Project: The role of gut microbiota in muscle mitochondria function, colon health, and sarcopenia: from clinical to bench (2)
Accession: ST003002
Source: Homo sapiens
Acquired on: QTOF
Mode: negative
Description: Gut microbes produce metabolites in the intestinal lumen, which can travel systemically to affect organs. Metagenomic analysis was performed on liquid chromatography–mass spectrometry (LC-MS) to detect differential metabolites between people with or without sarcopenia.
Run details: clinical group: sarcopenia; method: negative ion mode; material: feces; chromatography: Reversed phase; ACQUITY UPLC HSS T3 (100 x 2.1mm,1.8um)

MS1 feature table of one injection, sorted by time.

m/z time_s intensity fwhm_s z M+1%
285.113 257 4.9e2 2 - -
353.097 257 4.7e2 2 - -
545.280 257 3.1e2 5 - -
351.100 257 1.5e3 3 - -
413.091 257 1.1e3 3 - -
633.291 257 9.6e2 8 1 44
441.985 257 8.6e2 3 - -
400.101 257 8.3e2 3 - -
481.243 257 6.1e2 3 - -
489.210 257 6.0e2 3 - -
337.105 257 4.5e2 3 - -
435.072 257 4.1e2 2 - -
410.174 258 5.2e2 2 - -
445.113 258 3.9e2 4 - -
373.089 258 5.6e2 4 - -
301.165 258 5.3e2 14 - -
243.029 259 6.3e2 12 - -
127.871 259 3.2e2 6 - -
157.087 259 1.2e3 34 - -
363.179 259 6.8e2 2 - -
229.144 259 3.7e2 8 - -
293.102 260 1.3e3 3 - -
263.095 260 1.0e3 4 - -
356.098 260 7.0e2 2 - -
120.076 260 5.8e2 2 - -
1036.993 260 2.7e2 3 - -
351.183 260 7.7e2 3 - -
164.066 260 6.9e2 3 - -
347.113 260 6.8e2 4 - -
220.097 260 4.7e2 2 - -
201.802 260 4.5e2 32 - -
103.920 260 3.7e2 8 - -
168.887 260 3.5e2 5 - -
213.113 260 3.1e2 7 - -
955.968 260 3.0e2 4 - -
536.211 261 6.0e2 4 - -
533.237 261 4.2e2 2 - -
509.190 261 3.1e2 2 - -
371.076 261 1.1e3 5 - -
209.949 261 5.2e2 6 - -
307.166 261 5.1e2 2 - -
505.230 261 3.6e2 8 - -
319.128 261 3.5e2 5 - -
170.886 261 2.7e2 2 - -
317.196 262 4.0e2 4 - -
224.827 262 2.8e2 5 - -
327.087 262 2.8e2 2 - -
303.134 263 1.5e3 4 - -
475.231 263 1.1e3 3 1 29
403.103 263 5.9e2 3 - -
347.207 263 4.8e2 10 - -
594.258 263 3.4e2 2 - -
259.145 263 1.4e3 3 - -
255.124 263 3.9e2 4 - -
371.136 263 3.8e2 2 - -
232.984 264 6.4e2 3 - -
257.138 264 3.9e2 5 - -
150.002 264 1.5e3 3 - -
441.828 264 1.2e3 4 - -
521.206 264 9.3e2 5 - -
349.166 264 8.0e2 3 - -
289.111 264 6.8e2 4 - -
431.211 264 3.8e2 3 - -
336.164 264 3.4e2 2 - -
439.831 265 1.2e3 4 - -
347.938 265 7.7e2 3 - -
209.080 265 6.8e2 2 - -
349.935 265 6.0e2 3 - -
406.206 265 5.8e2 4 - -
345.154 265 4.5e2 3 - -
500.263 265 4.0e2 2 - -
466.173 265 3.1e2 3 - -
90.035 265 2.4e2 2 - -
280.129 265 9.0e2 3 - -
311.961 265 8.0e2 3 - -
227.129 265 6.7e2 4 - -
370.003 265 6.7e2 3 - -
313.959 265 6.4e2 3 - -
267.029 265 5.6e2 4 - -
530.257 265 4.8e2 7 - -
499.174 265 4.3e2 8 - -
443.824 265 4.2e2 2 - -
129.092 266 1.1e3 3 - -
608.123 266 5.9e2 3 - -
115.077 266 5.6e2 3 - -
287.165 266 5.3e2 2 - -
568.234 266 5.2e2 3 - -
572.146 266 5.1e2 2 - -
610.121 266 4.1e2 2 - -
541.216 266 3.9e2 2 - -
351.216 266 3.7e2 2 - -
503.190 266 9.4e2 3 - -
519.234 266 8.1e2 2 - -
414.187 266 7.6e2 4 - -
269.045 266 4.3e2 7 - -
534.196 266 3.4e2 2 - -
486.270 266 3.4e2 2 - -
351.191 267 1.1e3 3 - -
305.150 267 1.0e3 3 - -
271.060 267 6.1e2 2 - -
359.207 267 5.9e2 14 - -
373.151 267 5.6e2 3 - -
351.085 267 3.7e2 2 - -
289.164 267 3.6e2 4 - -
487.236 267 1.6e3 3 1 31
444.129 267 1.0e3 7 - -
443.191 267 6.9e2 2 - -
427.070 267 6.0e2 3 - -
136.078 267 5.7e2 6 - -
365.079 267 4.9e2 4 - -
179.840 267 2.6e2 5 - -
259.118 268 9.2e2 3 - -
523.220 268 7.3e2 2 - -
127.870 268 3.7e2 7 - -
213.113 268 3.3e2 9 - -
412.173 268 7.2e2 5 - -
312.144 268 6.7e2 6 - -
178.834 268 6.2e2 43 - -
447.147 268 4.3e2 6 - -
414.081 268 2.7e2 2 - -
544.238 269 1.2e3 3 - -
192.958 269 5.0e2 27 - -
347.242 269 4.4e2 6 - -
444.187 269 4.3e2 2 - -
428.136 269 4.2e2 4 - -
390.083 269 3.7e2 2 - -
447.203 269 1.3e3 3 - -
220.115 269 7.5e2 2 - -
385.157 269 5.4e2 4 - -
1036.992 269 3.0e2 17 - -
446.144 270 1.1e3 7 - -
469.277 270 1.1e3 5 - -
255.150 270 4.1e2 6 - -
273.170 270 1.4e3 4 - -
121.029 270 1.2e3 4 - -
501.177 270 1.1e3 4 - -
532.272 270 5.2e2 3 - -
442.113 270 4.4e2 17 - -
496.218 270 4.4e2 3 - -
445.136 270 3.7e2 6 - -
144.045 271 1.1e3 3 - -
331.117 271 3.2e2 3 - -
361.222 271 5.9e2 4 - -
168.887 271 3.8e2 11 - -
217.850 271 2.9e2 3 - -
259.816 272 8.2e2 25 - -
187.860 272 3.7e2 10 - -
486.234 272 1.3e3 4 - -
503.240 272 1.2e3 3 1 29
565.230 272 8.3e2 2 - -
592.128 272 5.6e2 2 - -
243.899 272 2.8e2 8 - -
523.221 273 9.8e2 3 - -
351.181 273 5.9e2 3 - -
594.126 273 4.1e2 2 - -
115.077 273 3.0e2 4 - -
471.201 273 8.8e2 3 1 45
534.197 273 4.6e2 3 - -
220.845 273 2.9e2 9 - -
507.178 274 4.5e2 3 - -
283.967 274 3.8e2 7 - -
489.212 274 3.8e2 4 - -
164.836 274 1.0e3 36 - -
223.840 274 4.4e2 26 - -
514.891 274 3.7e2 6 - -
141.017 274 3.0e2 2 - -
381.196 274 2.7e2 3 - -
401.216 274 2.5e2 2 - -
347.160 275 1.0e3 4 - -
259.182 275 7.5e2 5 - -
349.176 275 1.1e3 4 - -
412.170 275 4.3e2 3 - -
222.831 275 4.2e2 6 - -
345.227 276 1.0e3 9 - -
255.114 276 8.5e2 3 - -
281.139 276 7.2e2 3 - -
296.008 276 6.3e2 4 - -
315.134 276 6.2e2 3 - -
259.154 276 5.1e2 3 - -
347.242 276 4.1e2 3 - -
166.088 276 3.8e2 3 - -
295.886 276 1.4e3 3 - -
271.191 276 1.4e3 3 - -
220.022 276 1.2e3 3 - -
297.883 276 1.2e3 3 - -
369.064 276 7.7e2 3 - -
445.095 276 6.3e2 2 - -
229.144 276 4.5e2 16 - -
289.158 276 4.3e2 8 - -
203.832 276 3.3e2 7 - -
201.113 276 3.3e2 15 - -
224.826 276 3.1e2 7 - -
319.164 277 1.4e3 3 - -
353.127 277 1.1e3 3 - -
217.048 277 9.4e2 4 - -
455.217 277 7.1e2 2 - -
372.039 277 6.6e2 3 - -
415.117 277 6.2e2 3 - -
193.004 277 5.4e2 3 - -
124.077 277 5.2e2 3 - -
